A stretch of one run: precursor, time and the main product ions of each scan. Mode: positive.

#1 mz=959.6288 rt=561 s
(339.2900 100)
(335.2584 71)
(617.5154 38)
(261.2213 32)
(599.5034 27)
(340.2932 23)
(618.5165 17)
(336.2623 16)
(600.5057 10)
(956.5970 6)
(262.2236 6)
(337.2745 5)
(353.2669 5)
(619.5239 5)
(243.2110 5)
(265.2542 4)
(163.1490 4)
(277.2164 3)
(317.2469 3)
(957.5986 3)
(341.2982 3)
(149.1320 3)
(955.5962 3)
(601.5123 3)
(311.2954 2)
(525.4647 2)

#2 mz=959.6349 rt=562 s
(339.2896 100)
(335.2585 87)
(617.5143 45)
(261.2219 34)
(599.5023 28)
(340.2935 25)
(618.5168 19)
(336.2648 18)
(956.5984 16)
(955.5984 13)
(600.5060 12)
(262.2231 10)
(337.2723 9)
(243.2109 8)
(353.2710 6)
(957.5951 5)
(265.2540 4)
(619.5236 4)
(149.1319 4)
(311.2950 3)
(341.2965 3)
(279.2321 2)
(317.2462 2)
(163.1473 2)
(601.5074 2)

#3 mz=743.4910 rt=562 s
(743.4933 100)
(184.0747 17)
(306.2779 9)
(599.5030 8)
(307.2784 7)
(308.2851 6)
(304.2634 6)
(600.5086 5)
(603.5407 4)

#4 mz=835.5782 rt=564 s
(835.5761 100)
(184.0741 8)
(312.2969 6)
(311.2944 4)
(313.3010 2)
(833.5576 2)
(133.0859 1)
(832.5284 1)
(651.5255 1)
(652.5338 1)
(653.5320 1)
(832.6352 1)

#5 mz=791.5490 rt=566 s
(791.5492 100)
(184.0733 62)
(605.5506 13)
(789.4934 7)
(311.2942 5)
(788.5265 5)
(312.2962 5)
(606.5532 3)
(185.0755 3)
(788.6117 3)
(787.5125 2)

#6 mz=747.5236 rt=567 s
(747.5223 100)
(184.0735 30)
(603.5375 3)
(312.3015 3)
(311.2921 3)
(744.5007 2)
(745.4645 2)
(337.1074 2)
(604.5350 2)

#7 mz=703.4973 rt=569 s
(184.0732 100)
(703.4970 40)
(700.4734 33)
(699.9796 27)
(700.9852 9)
(185.0765 8)
(701.4796 7)

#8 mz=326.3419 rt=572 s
(326.3414 100)
(256.2640 66)
(257.2694 10)
(285.2755 9)
(256.2295 7)

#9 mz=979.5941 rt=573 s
(979.5963 100)
(699.3517 2)
(261.2214 2)
(353.2687 2)
(354.2738 2)
(700.3648 1)
(262.2268 1)
(817.5554 1)
(243.2117 1)
(339.2906 1)
(977.5903 1)
(537.3160 1)

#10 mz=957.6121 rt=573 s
(261.2214 100)
(353.2689 78)
(243.2104 21)
(262.2247 21)
(354.2726 18)
(335.2586 15)
(615.4985 11)
(163.1477 7)
(149.1310 6)
(135.1152 5)
(173.1328 5)
(616.5036 5)
(263.2320 5)
(233.2269 4)
(123.1160 4)
(244.2140 4)
(279.2318 4)
(336.2600 4)
(137.1313 3)
(177.1643 3)
(187.1475 3)
(121.1015 3)
(355.2729 3)
(109.1006 2)
(95.0862 2)
(337.2734 2)
(161.1327 2)

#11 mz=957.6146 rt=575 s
(261.2214 100)
(353.2689 66)
(335.2584 24)
(243.2109 23)
(262.2256 18)
(354.2724 16)
(615.4986 9)
(163.1473 6)
(149.1312 6)
(135.1156 6)
(336.2610 5)
(616.5021 5)
(173.1315 4)
(244.2154 4)
(123.1162 4)
(137.1321 3)
(233.2266 3)
(109.1006 3)
(121.1007 3)
(279.2308 3)
(177.1635 3)
(187.1487 3)
(263.2316 3)
(159.1167 3)
(147.1163 3)
(95.0861 2)
(161.1314 2)
(681.3442 2)

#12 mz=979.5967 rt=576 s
(979.5967 100)
(262.2240 4)
(699.3586 3)
(261.2175 3)
(335.2533 2)
(353.2675 2)
(354.2700 2)
(817.5588 1)
(976.5457 1)
(818.5536 1)
(263.2263 1)
(975.5952 1)
(700.3594 1)

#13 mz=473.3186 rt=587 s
(361.1928 100)
(305.1306 57)
(362.1964 28)
(417.2566 21)
(249.0656 19)
(306.1340 10)
(418.2591 8)
(473.3183 5)
(363.2006 3)
(250.0712 2)

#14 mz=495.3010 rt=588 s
(495.3015 100)
(210.1465 4)

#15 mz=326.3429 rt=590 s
(326.3406 100)
(284.2919 33)
(324.3273 14)
(285.3005 11)
(74.0599 5)

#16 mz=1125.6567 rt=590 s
(1125.6553 100)
(337.2737 4)
(338.2770 3)
(618.5159 2)
(440.1814 2)
(600.5068 2)
(163.0603 2)
(845.4255 2)
(617.5156 1)
(599.5042 1)
(619.5154 1)
(580.2957 1)
(846.4204 1)
(571.3169 1)
(339.2842 1)
(431.1945 1)
(263.2339 1)
(431.6995 1)
(91.0394 1)
(601.5104 1)

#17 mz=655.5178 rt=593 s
(530.4924 100)
(512.4819 71)
(531.4958 57)
(274.2538 26)
(334.3101 22)
(513.4868 21)
(179.1782 14)
(257.2303 12)
(532.5023 7)
(81.0688 7)
(652.4467 6)
(275.2592 5)
(123.1136 5)
(637.5020 4)

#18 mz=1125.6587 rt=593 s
(1125.6564 100)
(337.2721 4)
(618.5184 3)
(338.2793 3)
(617.5114 2)
(163.0607 2)
(339.2887 2)
(845.4153 2)
(962.5860 1)
(600.5130 1)
(961.5889 1)
(619.5262 1)
(127.0412 1)
(177.0529 1)

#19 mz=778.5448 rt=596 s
(184.0732 100)
(337.2733 13)
(335.2581 11)
(778.5389 9)
(185.0757 7)
(615.4968 4)
(261.2209 4)
(338.2767 3)
(336.2614 2)
(597.4895 2)

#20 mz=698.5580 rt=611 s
(262.2542 100)
(263.2556 22)
(280.2622 16)
(518.4940 16)
(500.4801 7)
(250.2520 7)
(680.5407 6)
(337.2758 5)
(519.4987 5)
(681.5452 4)
(184.0741 4)
(597.4822 4)
(256.2645 4)
(599.4979 3)
(488.4814 3)
(502.4924 3)
(281.2635 2)
(598.4932 2)
(251.2598 2)
(259.2055 2)

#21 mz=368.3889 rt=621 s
(368.3906 100)
(144.1375 30)
(145.1431 5)
(242.2861 3)

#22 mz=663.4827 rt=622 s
(177.0546 100)
(145.0285 13)
(178.0577 13)
(622.0236 2)
(149.0559 2)
(661.4727 2)
(645.4667 2)

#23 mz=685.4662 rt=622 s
(685.4649 100)
(547.4752 11)
(548.4821 5)
(683.4504 5)

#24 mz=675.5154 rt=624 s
(675.5165 100)
(673.4958 29)
(163.0376 15)
(337.2384 12)
(393.2572 8)
(575.5035 8)
(576.5097 7)
(365.1052 5)
(577.5089 3)
(335.2167 3)

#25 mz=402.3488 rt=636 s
(137.0591 100)
(177.0904 69)
(402.3495 57)
(138.0663 40)
(136.0512 33)
(150.0677 18)
(178.0954 8)
(163.0746 8)
(191.1071 5)
(149.0965 5)
(121.0647 5)
(149.0589 4)
(108.0567 4)
(139.0703 4)
(111.0448 4)
(123.0440 4)
(192.1147 3)
(109.0642 3)
(164.0798 3)
(151.0724 3)
(124.0500 2)

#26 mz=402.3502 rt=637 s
(137.0591 100)
(177.0910 70)
(138.0662 45)
(402.3495 42)
(136.0512 33)
(150.0673 12)
(163.0754 11)
(178.0947 8)
(191.1060 6)
(149.0589 5)
(108.0562 4)
(121.0641 4)
(109.0648 4)
(149.0966 4)
(139.0713 3)
(107.0491 3)
(192.1136 3)
(151.0760 3)
(123.0432 2)
(159.0796 2)
(135.0806 2)

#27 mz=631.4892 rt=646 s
(631.4888 100)
(629.4768 13)
(339.2858 10)
(353.2683 9)
(335.2556 8)
(337.2791 7)
(383.3160 6)
(319.2266 6)
(355.2906 5)
(615.5156 5)

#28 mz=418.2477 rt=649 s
(151.0752 100)
(416.3662 33)
(150.0668 29)
(191.1071 21)
(152.0798 18)
(177.0905 5)
(122.0720 4)
(192.1087 4)
(153.0872 3)
(95.0860 3)
(123.0806 3)
(164.0792 2)
(205.1236 2)

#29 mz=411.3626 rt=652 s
(151.0755 100)
(150.0682 20)
(191.1069 17)
(109.0642 10)
(177.0900 8)
(152.0832 7)
(122.0742 5)
(411.3597 4)
(123.0811 3)
(97.0639 3)
(163.0734 3)
(137.0584 3)
(205.1172 3)
(135.0782 3)
(149.0990 2)
(177.1217 2)
(159.1124 2)
(313.2561 2)
(164.0783 2)
(107.0817 2)

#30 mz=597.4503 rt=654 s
(597.4499 100)
(595.3858 13)
(81.0698 4)
(580.5265 3)

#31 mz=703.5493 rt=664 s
(703.5474 100)
(367.2794 8)
(423.3105 4)
(184.0721 4)
(368.2933 3)

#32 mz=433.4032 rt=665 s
(433.4034 100)
(165.0918 30)
(111.0439 19)
(166.0945 8)
(164.0842 6)
(431.3857 5)
(205.1188 5)
(430.3842 4)
(85.0993 4)
(431.3073 4)
(124.0487 3)
(112.0462 3)
(431.2550 3)

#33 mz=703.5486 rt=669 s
(703.5494 100)
(367.2846 4)
(700.5244 3)
(637.4815 3)
(365.2588 3)
(701.5273 2)

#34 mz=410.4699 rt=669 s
(410.4724 100)

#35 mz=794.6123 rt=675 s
(794.6122 100)
(793.4954 1)
(793.5670 1)

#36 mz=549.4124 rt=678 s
(549.4151 100)
(271.1908 16)
(383.3201 16)
(439.3840 15)
(293.1731 13)
(305.1357 12)
(461.3651 11)
(440.3808 9)
(272.1907 8)
(355.2823 6)
(127.1081 5)
(239.2361 5)
(115.9593 5)
(299.2191 5)
(441.3898 5)

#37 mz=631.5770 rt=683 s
(306.2796 100)
(324.2907 47)
(307.2832 19)
(325.2958 8)
(628.7569 4)
(629.5548 3)
(308.2863 3)
(560.5069 2)
(263.2356 2)

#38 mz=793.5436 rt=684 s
(793.5449 100)
(791.5640 21)
(537.3068 10)
(339.2924 8)
(603.5410 5)
(538.2961 5)

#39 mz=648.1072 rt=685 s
(648.1051 100)
(505.3326 4)
(467.3039 3)
(645.4880 3)
(563.3801 3)
(409.7690 3)
(496.3363 3)
(371.2405 3)
(389.2479 3)
(554.3781 3)
(448.2952 3)
(264.2772 2)
(467.2742 2)
(409.2675 2)
(438.2911 2)
(117.0918 2)
(117.9561 2)
(525.3444 2)

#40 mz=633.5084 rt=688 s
(633.5057 100)
(579.4182 1)

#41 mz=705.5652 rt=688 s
(705.5629 100)
(702.5416 5)
(634.5153 5)
(203.0533 4)
(648.4455 3)
(367.2784 3)
(607.3660 3)
(291.2356 3)

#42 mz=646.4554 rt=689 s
(579.4388 100)
(621.4158 65)
(380.2468 47)
(632.0950 44)
(438.2843 42)
(438.7909 41)
(175.1332 39)
(447.2938 38)
(467.3089 37)
(505.3397 34)
(409.2668 33)
(632.4229 31)
(481.3057 30)
(475.2912 29)
(643.4904 28)
(327.2209 28)
(389.2519 27)
(580.4477 26)
(157.1020 25)
(525.3499 25)
(533.3354 25)

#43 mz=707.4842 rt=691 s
(639.4962 100)
(640.4979 46)
(705.5632 21)
(641.5008 10)
(367.2887 5)
(639.3872 3)
(90.9769 2)
(325.2110 2)
(423.3041 2)

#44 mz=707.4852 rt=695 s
(639.4954 100)
(705.5625 69)
(640.4986 41)
(641.5091 10)
(367.2841 9)
(90.9758 6)
(705.4565 5)
(704.5687 4)
(707.4863 4)
(705.3821 3)

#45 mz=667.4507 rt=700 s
(667.4511 100)
(438.2917 6)
(651.4297 6)
(447.2939 6)
(496.3195 4)
(563.3739 4)
(533.3267 4)
(380.2414 4)
(510.8274 3)
(467.2985 3)
(561.3704 3)
(525.3513 3)

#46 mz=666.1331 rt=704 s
(409.2664 100)
(563.3815 69)
(447.2862 69)
(621.4183 67)
(409.7744 65)
(438.2911 64)
(467.3011 62)
(663.4465 59)
(389.2456 53)
(505.3393 49)
(652.1102 48)
(452.7890 47)
(365.0982 45)
(496.3275 44)
(186.1251 41)

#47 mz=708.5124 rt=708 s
(607.3913 100)
(663.4545 99)
(551.3297 89)
(495.2674 67)
(664.4594 49)
(608.3960 46)
(552.3331 35)
(496.2715 26)
(439.2040 12)
(665.4621 11)
(609.4008 8)
(553.3328 7)
(440.2086 4)
(708.5085 4)
(497.2740 3)

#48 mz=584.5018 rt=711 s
(584.5014 100)
(581.4533 11)
(582.4606 8)
(306.2817 4)
(308.2954 3)
(328.2597 3)
(582.8636 2)
(326.3099 1)
(282.2776 1)
(582.3570 1)
(365.1072 1)
(581.2703 1)

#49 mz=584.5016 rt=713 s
(584.5028 100)
(308.2953 97)
(581.4515 75)
(306.2785 55)
(582.4578 47)
(326.3078 28)
(309.2941 12)
(324.2902 12)
(307.2839 8)
(582.3681 8)
(581.3621 6)
(582.8865 4)

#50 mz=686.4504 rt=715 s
(686.4470 100)
(671.1246 5)
(481.2943 5)
(510.3285 4)
(452.2857 4)
(481.8073 3)
(417.2506 3)
(423.2674 3)
(356.2275 3)
(475.2816 3)
(670.7937 3)
(438.2961 3)
(283.2553 3)
(418.2493 3)
(175.1322 3)

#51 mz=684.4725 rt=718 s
(615.4939 100)
(616.4973 39)
(617.4980 9)
(481.3066 4)
(117.0920 3)
(90.9763 3)
(670.7774 2)
(438.2847 2)

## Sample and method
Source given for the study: food metagenome
Instrument: maXis
Preparation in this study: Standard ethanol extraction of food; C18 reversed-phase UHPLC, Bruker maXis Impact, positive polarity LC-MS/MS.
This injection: food item: granola bar with chocolate; extract: ethanol; material: food; method: C18 RP-UHPLC, positive polarity, maXis Impact
Title: GFOP - Food - Plate9 complex
